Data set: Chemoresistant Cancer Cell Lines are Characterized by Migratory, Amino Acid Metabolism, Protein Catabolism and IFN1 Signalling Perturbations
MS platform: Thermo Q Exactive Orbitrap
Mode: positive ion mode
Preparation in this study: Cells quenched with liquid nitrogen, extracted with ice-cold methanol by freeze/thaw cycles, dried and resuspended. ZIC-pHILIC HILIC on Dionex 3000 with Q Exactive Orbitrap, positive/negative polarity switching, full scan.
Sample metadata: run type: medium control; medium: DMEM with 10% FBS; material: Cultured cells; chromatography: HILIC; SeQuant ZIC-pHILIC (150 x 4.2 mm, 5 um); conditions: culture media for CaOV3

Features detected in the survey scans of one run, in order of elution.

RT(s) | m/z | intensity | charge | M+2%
879 | 128.9633 | 8.6e5 | - | -
880 | 94.0622 | 3.9e6 | - | -
880 | 344.8185 | 1.9e6 | - | -
880 | 400.7808 | 8.2e5 | - | -
880 | 910.5621 | 7.4e5 | - | -
880 | 688.8300 | 7.0e5 | - | -
880 | 387.2485 | 6.9e5 | - | -
880 | 460.7374 | 6.6e5 | - | -
881 | 128.9725 | 1.2e6 | - | -
881 | 128.9373 | 1.1e6 | - | -
881 | 590.7525 | 1.1e6 | - | -
881 | 876.6287 | 1.0e6 | - | -
881 | 936.5860 | 7.2e5 | - | -
881 | 760.7127 | 6.7e5 | - | -
882 | 530.7504 | 8.2e5 | - | -
882 | 203.0838 | 6.6e5 | - | -
882 | 734.6905 | 6.7e5 | - | -
883 | 464.3345 | 1.5e6 | 2 | -
883 | 592.7500 | 1.1e6 | - | -
883 | 564.7288 | 8.2e5 | - | -
883 | 602.8513 | 7.5e5 | - | -
883 | 452.8068 | 6.7e5 | - | -
884 | 154.1003 | 1.9e6 | - | -
884 | 477.3317 | 1.4e6 | - | -
884 | 650.7081 | 9.0e5 | - | -
884 | 652.7052 | 7.0e5 | - | -
885 | 364.7819 | 1.5e6 | - | -
885 | 164.9303 | 9.9e5 | - | -
885 | 908.5650 | 7.1e5 | - | -
886 | 600.6576 | 9.8e5 | - | -
886 | 720.7648 | 7.9e5 | - | -
887 | 598.6607 | 7.8e5 | - | -
887 | 538.6592 | 6.7e5 | - | -
887 | 858.5136 | 6.7e5 | - | -
888 | 180.0867 | 3.7e6 | - | -
888 | 288.2532 | 6.9e5 | - | -
889 | 267.0974 | 2.9e6 | 1 | -
889 | 190.1187 | 8.5e5 | - | -
889 | 289.0792 | 8.4e5 | - | -
889 | 145.0497 | 7.9e5 | - | -
889 | 536.6613 | 7.4e5 | - | -
889 | 544.6174 | 7.2e5 | - | -
889 | 120.0445 | 7.0e5 | - | -
889 | 788.6264 | 6.7e5 | - | -
890 | 514.6791 | 1.1e6 | - | -
890 | 175.0713 | 1.0e6 | - | -
890 | 624.6843 | 9.0e5 | - | -
890 | 448.7628 | 8.3e5 | - | -
891 | 668.7179 | 2.2e6 | - | -
891 | 321.9702 | 9.1e5 | - | -
891 | 664.5273 | 8.4e5 | - | -
891 | 806.4675 | 7.9e5 | - | -
892 | 760.6213 | 1.7e6 | - | -
892 | 728.6721 | 1.1e6 | - | -
892 | 771.5679 | 1.1e6 | - | -
892 | 781.4786 | 1.0e6 | - | -
892 | 756.6971 | 8.7e5 | - | -
892 | 504.7259 | 8.3e5 | - | -
892 | 416.7243 | 7.4e5 | - | -
892 | 610.5626 | 7.1e5 | - | -
892 | 786.6312 | 6.9e5 | - | -
893 | 552.8018 | 3.7e6 | - | -
893 | 779.4833 | 2.1e6 | - | -
893 | 770.5340 | 1.9e6 | - | -
893 | 769.5710 | 1.7e6 | - | -
893 | 768.5358 | 1.0e6 | - | -
893 | 778.7213 | 8.7e5 | - | -
893 | 744.7936 | 8.5e5 | - | -
893 | 130.0102 | 8.4e5 | - | -
893 | 780.7196 | 7.6e5 | - | -
893 | 476.7057 | 6.9e5 | - | -
893 | 670.7158 | 2.2e6 | - | -
893 | 757.6638 | 2.1e6 | - | -
893 | 764.6174 | 1.8e6 | - | -
893 | 762.6185 | 1.8e6 | - | -
893 | 752.7055 | 1.8e6 | - | -
893 | 759.6604 | 1.3e6 | - | -
893 | 319.9731 | 1.3e6 | - | -
893 | 147.0263 | 1.3e6 | - | -
893 | 608.7632 | 1.1e6 | - | -
893 | 761.6567 | 8.8e5 | - | -
893 | 193.9070 | 8.3e5 | - | -
893 | 758.6242 | 7.4e5 | - | -
893 | 572.6369 | 7.4e5 | - | -
894 | 147.1227 | 3.3e6 | - | -
894 | 554.7996 | 3.1e6 | - | -
894 | 767.5753 | 2.0e6 | - | -
894 | 765.5769 | 1.8e6 | - | -
894 | 750.7087 | 1.6e6 | - | -
894 | 747.7534 | 1.3e6 | - | -
894 | 636.7832 | 9.1e5 | - | -
894 | 753.6687 | 8.2e5 | - | -
894 | 748.7138 | 7.5e5 | - | -
895 | 498.8382 | 2.2e6 | - | -
895 | 147.0505 | 1.9e6 | - | -
895 | 672.7110 | 1.4e6 | - | -
895 | 556.9914 | 1.3e6 | - | -
895 | 130.0909 | 1.3e6 | - | -
895 | 755.6658 | 1.2e6 | - | -
895 | 618.9447 | 1.2e6 | - | -
